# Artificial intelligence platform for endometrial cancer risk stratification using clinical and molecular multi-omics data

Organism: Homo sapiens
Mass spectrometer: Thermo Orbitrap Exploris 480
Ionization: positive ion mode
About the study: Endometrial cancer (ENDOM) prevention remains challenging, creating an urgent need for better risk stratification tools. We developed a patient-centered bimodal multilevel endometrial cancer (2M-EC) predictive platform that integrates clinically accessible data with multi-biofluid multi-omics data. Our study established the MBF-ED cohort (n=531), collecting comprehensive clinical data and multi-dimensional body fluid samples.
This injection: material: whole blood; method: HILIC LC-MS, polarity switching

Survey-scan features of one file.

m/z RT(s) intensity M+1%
608.991 408 1.1e7 38
966.025 408 9.3e6 67
884.020 408 8.4e6 56
597.010 408 2.2e8 15
679.013 408 1.8e8 19
761.016 408 1.6e8 22
843.019 408 1.5e8 24
925.022 408 1.0e8 26
1007.025 408 7.8e7 30
866.980 408 7.6e7 23
1112.990 408 1.9e7 -
567.989 408 1.8e7 35
813.998 408 1.4e7 -
855.000 408 1.4e7 23
1171.032 408 1.2e7 -
937.003 408 1.1e7 58
1019.007 408 9.4e6 -
978.005 408 8.8e6 63
1048.027 408 8.2e6 -
989.985 408 8.1e6 79
896.503 408 7.5e6 -
75.446 408 7.2e6 -
579.970 408 7.0e6 38
84.558 408 6.8e6 -
948.984 409 5.7e7 25
896.002 409 1.6e7 -
772.997 409 1.4e7 52
825.979 409 1.4e7 -
661.973 409 9.8e6 -
867.482 409 7.0e6 -
104.107 410 7.7e7 6
538.968 410 7.6e7 -
280.092 410 3.4e7 11
296.066 410 2.3e7 8
785.981 410 1.8e7 29
743.976 410 1.7e7 -
837.959 410 7.9e6 -
620.972 411 8.3e7 15
702.975 412 8.5e7 -
456.966 412 4.1e7 -
539.972 412 1.0e7 -
220.067 412 7.4e6 -
104.992 413 2.6e8 3
268.991 414 1.0e7 -
829.004 414 6.6e6 52
896.992 415 1.4e7 36
545.019 415 7.6e7 30
627.022 415 6.6e7 30
791.028 415 3.5e7 34
873.031 415 2.4e7 47
732.986 415 1.8e7 37
955.035 415 1.7e7 43
814.989 415 1.6e7 39
1037.038 415 1.2e7 33
381.013 416 1.2e8 21
359.031 416 1.1e8 22
463.016 416 8.9e7 28
709.025 416 4.9e7 37
978.995 416 1.0e7 49
337.049 417 8.8e7 19
315.067 417 5.5e7 19
421.005 417 1.7e7 20
650.983 417 1.0e7 27
739.037 417 8.7e6 55
717.055 417 7.5e6 55
695.073 417 7.3e6 45
503.009 417 7.2e6 32
104.992 418 2.2e8 -
226.988 419 2.4e7 6
726.936 419 1.8e7 -
890.942 419 1.4e7 23
972.945 419 8.1e6 25
743.976 419 7.4e6 -
762.904 421 7.2e6 -
656.940 422 9.3e6 -
492.933 423 1.2e7 11
574.936 423 1.1e7 15
301.026 423 8.7e6 20
383.029 423 6.8e6 -
164.921 423 6.9e7 -
246.924 423 2.5e7 -
328.927 423 2.4e7 5
410.930 423 1.4e7 9
142.939 423 1.2e7 -
243.033 424 8.0e6 -
323.020 426 3.7e7 9
405.023 426 1.6e7 10
279.057 427 4.7e7 8
257.075 427 4.2e7 9
301.038 427 3.6e7 8
235.093 427 2.4e7 9
487.026 427 1.1e7 14
363.013 427 7.6e6 -
750.897 429 7.5e6 -
832.900 429 6.7e6 21
562.930 429 1.4e7 14
332.952 430 8.9e6 -
128.953 431 1.1e8 1
496.958 431 1.0e7 -
414.955 431 6.5e6 -
480.927 432 1.2e7 -
250.949 432 1.2e7 -
668.894 432 7.7e6 13
586.891 432 7.0e6 -
316.921 433 1.8e7 6
398.924 433 1.3e7 8
144.927 433 9.4e6 -
520.919 433 6.5e6 -
438.916 433 6.5e6 -
274.911 437 6.5e6 -
403.008 439 1.8e7 12
443.000 439 6.6e6 -
359.044 440 5.0e7 10
396.990 440 2.8e7 11
381.026 440 2.7e7 11
478.994 440 1.4e7 12
199.069 440 6.7e6 -
337.062 441 1.2e8 11
375.008 441 6.3e7 10
177.087 441 1.3e7 -
711.063 441 1.2e7 -
673.116 441 9.6e6 25
689.081 441 2.1e7 26
651.135 441 1.6e7 21
727.028 441 9.1e6 -
629.153 442 1.9e7 -
235.093 442 1.4e7 -
315.079 443 3.1e9 11
959.190 443 7.2e6 49
667.099 443 5.3e7 22
705.046 443 1.8e7 32
645.117 444 1.3e8 26
132.066 444 8.0e7 7
683.064 444 7.4e7 26
997.137 444 1.4e7 33
699.031 444 1.2e7 23
975.155 444 1.2e7 52
88.039 444 1.1e7 -
73.454 444 8.6e6 -
627.128 444 7.3e6 -
1035.084 444 6.5e6 -
293.098 445 2.7e9 11
623.135 445 3.0e8 23
160.060 445 2.2e8 6
661.082 445 2.2e8 25
1013.102 445 1.7e7 36
114.055 445 1.4e7 -
86.060 445 1.3e7 -
496.064 445 1.3e7 43
335.038 445 1.1e7 -
953.172 445 7.4e6 -
331.044 445 4.2e8 12
247.093 445 3.6e7 10
287.055 445 3.3e7 11
991.120 445 2.9e7 37
665.075 445 1.2e7 -
349.055 445 1.1e7 -
328.081 446 7.5e6 -
372.071 447 2.5e7 17
305.066 447 1.3e7 -
353.027 447 1.7e8 10
375.008 448 5.7e7 9
177.087 448 1.0e7 -
711.063 448 8.7e6 -
359.044 449 3.1e7 12
396.990 449 2.0e7 13
478.993 449 8.4e6 14
381.026 449 1.4e7 11
403.008 450 8.2e6 10
104.992 451 2.0e7 3
236.998 451 8.4e6 9
128.954 451 2.8e7 -
268.999 451 1.0e7 7
156.077 452 7.4e6 -
186.995 453 8.9e6 -
164.930 456 2.0e7 -
142.948 456 8.1e6 -
186.912 456 7.8e6 -
104.992 457 1.5e7 -
128.953 481 1.2e7 -
337.172 483 9.0e6 13
162.113 493 7.8e6 7
184.073 504 7.3e6 -
162.113 511 7.6e6 8
203.150 528 5.1e7 9
116.071 529 2.4e7 -
116.070 533 2.9e7 6
346.009 533 1.8e7 13
133.097 533 1.1e7 6
70.065 533 8.1e6 10
302.020 533 7.5e6 12
115.087 533 7.5e6 6
175.119 547 1.3e8 7
130.086 548 3.2e7 -
189.135 551 2.6e7 8
84.081 551 2.4e7 8
130.086 551 5.1e7 7
147.113 551 4.7e7 6
84.081 551 3.3e7 6
189.160 557 1.9e7 10
161.128 566 1.7e7 8
175.144 574 1.5e7 10
74.096 649 1.1e7 6
74.096 660 1.4e7 -
74.096 663 1.4e7 -
74.096 666 1.4e7 -
74.096 669 1.4e7 -
74.096 676 1.5e7 -
74.096 695 1.6e7 -
74.096 708 1.6e7 -
74.096 711 1.5e7 -
74.096 718 1.6e7 -
